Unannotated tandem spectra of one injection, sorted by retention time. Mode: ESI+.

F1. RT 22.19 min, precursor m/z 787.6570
strong (>30%): 184.031
medium (5-30%): 185.021 186.072 769.647
weak (<5%): 663.573 768.929

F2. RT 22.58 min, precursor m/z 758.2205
strong (>30%): 149.045 221.084 281.051 299.062 341.018 355.070 415.037
medium (5-30%): 147.066 207.032 225.043 239.095 266.999 285.010 326.966 344.977 359.029 429.089 475.003
weak (<5%): 167.056 184.074 223.064 295.104 400.985 503.108

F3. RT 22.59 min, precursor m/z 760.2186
strong (>30%): 147.066 149.045 221.084 281.051 282.052 299.062 341.018 342.018 355.070 415.037
medium (5-30%): 184.073 207.032 222.085 225.043 239.095 283.048 300.062 301.059 326.966 343.016 356.071 357.068 359.029 360.029 361.026 416.037 417.035 430.089

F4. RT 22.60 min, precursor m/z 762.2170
strong (>30%): 147.066 149.045 184.073 221.084 281.051 282.052 283.048 299.062 300.062 301.059 341.018 342.018 343.015 344.016 356.071 357.068 416.037 417.035 418.034 638.584
medium (5-30%): 222.085 223.080 225.043 284.049 355.070 358.067 360.029 361.026

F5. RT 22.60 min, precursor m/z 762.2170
strong (>30%): 281.054 282.081 283.061 430.109 431.108 432.095 504.133 505.124 506.117 507.100 638.628
medium (5-30%): 184.164 284.036 285.010 299.019 300.054 301.035 341.017 342.053 343.028 344.003 355.092 356.109 357.069 358.038 429.074 433.079 503.143

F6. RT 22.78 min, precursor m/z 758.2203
strong (>30%): 184.073 281.051 341.018
medium (5-30%): 147.066 149.045 207.032 221.084 225.043 266.999 299.062 326.966 344.976 355.070 359.028 415.036 429.088 598.591
weak (<5%): 125.000 239.095 262.253 285.010 339.289 340.292 400.984 475.004 599.595 616.603

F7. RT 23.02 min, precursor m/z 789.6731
strong (>30%): 184.065
medium (5-30%): 185.000 770.689 771.697
weak (<5%): 186.022

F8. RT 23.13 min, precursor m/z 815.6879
strong (>30%): 184.038
medium (5-30%): 185.041 796.651 797.698
weak (<5%): 186.033 604.572 605.373 806.618

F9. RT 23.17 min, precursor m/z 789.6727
strong (>30%): 184.058
medium (5-30%): 185.069 186.047 771.752

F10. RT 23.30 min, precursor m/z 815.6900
strong (>30%): 184.015
medium (5-30%): 184.998 796.651 797.668
weak (<5%): 185.999

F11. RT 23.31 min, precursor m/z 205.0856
strong (>30%): 99.113 205.086

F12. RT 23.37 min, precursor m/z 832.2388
strong (>30%): 221.085 281.051 341.018 355.070
medium (5-30%): 147.066 149.045 207.033 225.043 239.095 266.999 285.010 299.062 326.966 344.977 359.029 400.985 415.037 429.089
weak (<5%): 295.103 418.995 489.056

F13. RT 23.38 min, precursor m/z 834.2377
strong (>30%): 149.045 221.084 281.051 283.048 341.017 355.070 356.070 357.068
medium (5-30%): 147.066 207.032 222.085 223.081 225.043 239.095 266.999 282.052 285.010 299.062 300.062 301.059 342.018 343.015 359.028 400.983 402.983 415.036 416.038 417.035

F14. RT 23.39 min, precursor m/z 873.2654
strong (>30%): 812.666 813.665 814.669
medium (5-30%): 633.314 689.737 690.753 753.565 854.778 855.793
weak (<5%): 453.411 465.311 538.502 566.562 571.215 578.587 591.378 603.534 693.725 748.897 754.585 795.946 815.818 825.175 826.886 838.851 843.146 843.919 856.640

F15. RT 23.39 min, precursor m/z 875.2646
strong (>30%): 815.631 816.726
medium (5-30%): 184.149 528.320 550.470 587.195 691.665 692.651 750.809 795.655 825.716 839.786 844.681 845.365 856.723 857.840 866.799
weak (<5%): 369.441 542.544 577.404 596.770 698.773 757.842 784.872 789.880 835.780 836.742 849.806

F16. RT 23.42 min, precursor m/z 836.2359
strong (>30%): 652.601 776.593
medium (5-30%): 146.982 221.085 281.051 355.070 356.071 357.068 653.610
weak (<5%): 147.065 149.044 184.073 222.085 223.081 282.052 283.048 287.007 341.020 343.016 358.068 359.064 417.035 612.611 777.605

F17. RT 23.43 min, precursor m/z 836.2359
strong (>30%): 776.690 777.664
medium (5-30%): 283.116 355.081 356.106 357.077 358.070 359.047
weak (<5%): 267.074 268.957 281.037 282.051 431.112 432.135 505.157 506.127 507.152 652.683 819.099

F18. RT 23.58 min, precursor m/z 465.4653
strong (>30%): 411.414
medium (5-30%): 391.366
weak (<5%): 373.392 375.371 393.369

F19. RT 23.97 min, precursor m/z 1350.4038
strong (>30%): 660.321 837.844 990.784 1165.856 1172.784 1262.595 1291.869 1301.853 1302.861 1303.979 1306.174 1314.308 1332.887 1333.901
medium (5-30%): 741.393 776.373 795.499 1058.750 1168.132 1174.972 1189.148 1209.054 1213.241 1227.804 1263.224 1298.901 1315.809 1317.390

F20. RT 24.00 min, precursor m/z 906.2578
strong (>30%): 149.045 221.084 281.051 341.018 355.070 359.029 429.089
medium (5-30%): 147.066 184.073 207.033 225.043 239.095 266.999 285.010 299.062 326.966 344.977 400.985 415.037 475.003
weak (<5%): 167.056 209.012 295.103 324.986 418.996 489.056

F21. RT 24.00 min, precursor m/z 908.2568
strong (>30%): 147.066 149.045 221.084 225.043 281.051 341.018 342.018 343.016 355.070 356.070 357.068 359.029
medium (5-30%): 207.032 222.085 223.081 239.096 267.000 282.052 283.049 285.009 299.062 360.029 361.027 400.985 415.037 429.089 430.090 431.088

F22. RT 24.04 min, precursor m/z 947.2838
strong (>30%): 815.775 928.783
medium (5-30%): 519.498 556.718 578.754 666.707 693.382 708.486 709.595 732.545 748.275 773.622 787.727 834.692 835.870 857.185 876.342 883.675 886.510 887.620 888.776 901.578 910.447 911.772 917.476 929.721 930.700 931.825

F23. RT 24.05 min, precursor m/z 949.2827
strong (>30%): 408.671 479.583 513.120 635.429 641.580 818.935 837.847 838.934 890.675 891.938 911.780 912.696 930.748 931.670 932.761
medium (5-30%): 301.118 445.225 549.463 627.755 657.076 711.345 721.756 731.508 802.713 847.752 873.032 898.601 913.671

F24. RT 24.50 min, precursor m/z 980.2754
strong (>30%): 149.045 221.085 225.043 281.051 299.062 341.018 355.070 359.029 415.037
medium (5-30%): 147.066 207.033 239.095 266.999 285.010 326.966 344.977 400.985 429.089 475.003
weak (<5%): 167.056 209.012 265.020 295.103 324.986 418.995 460.951 503.108

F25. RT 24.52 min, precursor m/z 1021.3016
strong (>30%): 282.252 663.695 851.740 852.853 878.787 879.813 935.952 936.723 960.701 961.643 975.820 984.607 1004.136
medium (5-30%): 371.275 613.619 707.619 711.516 719.886 722.727 781.830 789.599 837.953 904.611 921.039 939.393 962.553 963.878 985.710

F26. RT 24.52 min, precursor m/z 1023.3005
strong (>30%): 852.849 853.885 937.817 938.906 963.847 964.591 988.039 1005.336
medium (5-30%): 283.275 312.923 537.479 602.699 655.697 674.588 703.678 707.301 713.589 727.786 804.826 826.954 843.442 884.100 903.792 927.618 939.947 965.863 978.646 988.848

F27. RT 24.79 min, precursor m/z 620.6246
strong (>30%): 264.269 265.272 266.284 602.622 620.633
medium (5-30%): 250.253 251.257 252.271 253.272 282.279 283.283 284.293 354.373
weak (<5%): 238.254 239.257 254.275 268.263 269.267 355.377 601.610

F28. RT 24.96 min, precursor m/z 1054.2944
strong (>30%): 149.045 221.084 266.999 281.051 299.062 341.017 355.070
medium (5-30%): 90.871 147.065 159.156 199.898 207.032 225.043 285.010 302.792 326.962 359.029 400.986 415.036 429.088 474.150 483.385 552.879 780.964 805.483 831.680 900.103 988.689

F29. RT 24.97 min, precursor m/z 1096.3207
strong (>30%): 1074.773 1077.851 1078.851
medium (5-30%): 701.701 784.752 787.751 790.275 853.582 953.557 1012.685 1020.723 1025.685 1037.974 1039.193 1052.093 1061.774 1075.513 1079.924
weak (<5%): 815.665

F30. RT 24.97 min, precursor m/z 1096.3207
strong (>30%): 716.696 788.483 814.697 963.804 990.315 1076.066 1076.750
medium (5-30%): 422.257 430.453 496.352 704.459 729.750 730.486 813.809 844.368 868.754 936.009 1035.876 1038.805 1054.871 1059.063 1075.125 1078.174 1079.080 1081.136

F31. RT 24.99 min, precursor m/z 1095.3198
strong (>30%): 785.681 787.668 813.687 1075.679 1076.965 1077.984 1078.901
medium (5-30%): 313.304 687.555 703.521 731.714 809.673 972.774 988.833 989.767 1035.783 1046.974 1048.896 1057.076 1059.216
weak (<5%): 402.198 649.589 839.666 899.160 925.959 1033.658 1035.043 1047.794

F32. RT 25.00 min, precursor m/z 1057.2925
strong (>30%): 281.030 282.031 355.053 356.041 357.089 429.096 431.057 504.156 505.127 1040.153
medium (5-30%): 267.007 267.991 283.097 299.022 300.096 340.940 342.021 342.921 358.088 415.098 416.028 417.076 430.072 432.046 503.079 506.110 579.103 580.116

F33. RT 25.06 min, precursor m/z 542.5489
strong (>30%): 98.953 190.925 225.006 243.019 256.262 257.266 285.299 311.295 312.295 345.382 386.209 389.984 500.324

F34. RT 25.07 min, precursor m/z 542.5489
strong (>30%): 312.305 495.338 507.433 524.350 525.365
medium (5-30%): 284.313 313.381 403.304 457.205 482.224 483.675 484.669 500.265 501.247 533.735
weak (<5%): 285.335 286.321 328.292 334.793 371.064 384.266 423.070 430.071 470.291 479.177 506.424 522.462 526.106

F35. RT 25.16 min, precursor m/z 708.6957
strong (>30%): 632.639 650.648
medium (5-30%): 411.394 582.418 663.614 673.498 690.634 691.670
weak (<5%): 219.202 409.384 523.461 536.670 547.393 581.497 633.328 649.380 652.659 653.593 672.656

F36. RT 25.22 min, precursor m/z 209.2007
strong (>30%): 149.024 167.076 191.036
medium (5-30%): 100.126 139.088 182.212
weak (<5%): 153.108 166.188

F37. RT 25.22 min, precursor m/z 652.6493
strong (>30%): 634.648
medium (5-30%): 266.284 268.300 280.299 284.295 298.310 354.373 368.389 616.639
weak (<5%): 282.315 302.305 316.321

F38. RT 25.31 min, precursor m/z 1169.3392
strong (>30%): 1152.866
medium (5-30%): 986.859 1013.925 1038.499 1080.803 1082.599 1110.056 1110.844 1113.878 1121.206 1130.743 1140.010 1146.781 1151.996
weak (<5%): 757.761 787.624 816.774 889.007 912.558 923.037 956.634 1085.195 1086.997 1109.057 1112.023 1124.950 1135.846 1143.050

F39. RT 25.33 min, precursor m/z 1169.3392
strong (>30%): 1150.890 1151.930
medium (5-30%): 432.324 491.456 751.525 870.486 913.385 932.760 999.965 1081.562 1107.212 1109.162 1111.007 1114.040 1115.382 1121.486 1130.574 1134.725 1147.099
weak (<5%): 449.271 682.491 943.665 968.791 978.861 1057.739 1082.227 1083.906 1146.301

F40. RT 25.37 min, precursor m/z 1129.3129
strong (>30%): 281.040 340.988 355.045 356.022 357.019 429.038 430.099 431.047 432.047
medium (5-30%): 250.930 264.928 266.990 268.017 269.053 282.016 283.088 326.018 327.010 342.002 343.010 344.158 358.063 503.114 504.135 505.066 506.101 1112.923 1114.228

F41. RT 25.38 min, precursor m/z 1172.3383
strong (>30%): 809.744 857.520 938.517 1111.520 1118.887 1129.954 1154.908
medium (5-30%): 448.125 522.552 669.948 843.764 919.780 921.718 933.410 991.843 1056.531 1132.664 1135.774 1136.893 1139.091 1153.862

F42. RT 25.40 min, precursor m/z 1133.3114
strong (>30%): 355.034 356.052 357.043 358.021 429.114 430.067 431.070 432.109
medium (5-30%): 266.961 268.922 280.979 282.118 282.995 327.006 341.070 342.054 342.984 343.989 359.029 433.146 434.158 503.081 504.222 505.163 506.191 507.064 1114.975 1116.286

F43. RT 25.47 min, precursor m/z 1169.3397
strong (>30%): 1113.882 1152.039 1152.947
medium (5-30%): 527.183 631.657 744.333 824.310 841.454 926.636 938.670 966.207 973.227 1002.045 1039.022 1058.703 1084.892 1085.756 1097.676 1099.641 1110.139 1111.223 1112.992 1114.668 1119.249 1127.763 1149.307 1154.141 1160.926

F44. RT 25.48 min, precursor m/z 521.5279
strong (>30%): 467.494
medium (5-30%): 447.476
weak (<5%): 429.497 431.487 449.467 502.549 503.532

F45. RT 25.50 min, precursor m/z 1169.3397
strong (>30%): 1111.676 1134.908 1150.794 1151.831
medium (5-30%): 386.263 587.255 752.591 753.564 819.779 881.436 887.431 917.905 945.692 951.065 1035.562 1039.103 1053.125 1067.620 1072.726 1078.725 1079.765 1087.242 1109.011 1110.993 1113.915 1126.369 1133.276 1160.035

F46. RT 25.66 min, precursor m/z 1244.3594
strong (>30%): 1227.020 1227.957
medium (5-30%): 978.916 1111.887 1112.712 1143.620 1148.929 1155.330 1185.144 1187.006 1188.886 1189.885 1199.174 1202.595 1208.612 1209.820 1214.905 1216.299 1230.029 1236.612
weak (<5%): 896.948 1129.955 1153.003 1186.309 1192.319 1207.041 1212.891 1226.119

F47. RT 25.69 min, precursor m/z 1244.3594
strong (>30%): 1226.016 1226.999
medium (5-30%): 1112.045 1158.937 1162.040 1183.787 1186.041 1208.972
weak (<5%): 585.450 751.451 791.549 898.688 938.091 992.786 1000.833 1076.743 1094.293 1128.535 1154.897 1208.128 1210.471 1211.903 1213.924 1216.144 1225.335

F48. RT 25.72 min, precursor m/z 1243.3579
strong (>30%): 1224.927 1226.009
medium (5-30%): 967.757 1111.026 1112.061 1158.092 1180.876 1198.637 1207.362 1212.746
weak (<5%): 540.125 760.699 776.530 816.633 873.734 911.667 1023.446 1073.185 1127.557 1135.921 1138.268 1182.531 1185.027 1200.858 1209.353 1214.919 1223.804 1227.030

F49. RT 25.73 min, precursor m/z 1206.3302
strong (>30%): 281.011 283.008 341.007 342.001 343.073 355.101 356.050 357.110 429.019 430.123 431.114 432.064 503.103 505.140
medium (5-30%): 267.008 282.062 325.003 326.930 358.098 359.158 433.068 504.146 506.137 507.167 1172.542 1173.413 1188.461 1189.301

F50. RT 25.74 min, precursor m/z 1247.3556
strong (>30%): 1204.806 1214.994 1229.124
medium (5-30%): 552.563 795.821 986.049 1017.766 1129.766 1136.621 1187.007 1187.856 1188.958 1189.961 1190.797 1201.609 1203.470 1206.757 1208.093 1208.796 1209.911 1211.276 1212.280 1213.741 1216.076 1223.943 1224.859 1229.951 1236.953

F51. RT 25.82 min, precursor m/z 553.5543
strong (>30%): 95.086 313.180 553.552
medium (5-30%): 109.102 163.043 232.930 317.308 398.479 499.281

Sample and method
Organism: Homo sapiens
Preparation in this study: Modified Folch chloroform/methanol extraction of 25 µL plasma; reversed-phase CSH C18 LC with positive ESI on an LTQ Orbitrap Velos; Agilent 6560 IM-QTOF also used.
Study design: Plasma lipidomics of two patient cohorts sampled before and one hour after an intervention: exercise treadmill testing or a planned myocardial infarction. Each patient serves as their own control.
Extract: modified Folch chloroform/methanol
Material: plasma
Method: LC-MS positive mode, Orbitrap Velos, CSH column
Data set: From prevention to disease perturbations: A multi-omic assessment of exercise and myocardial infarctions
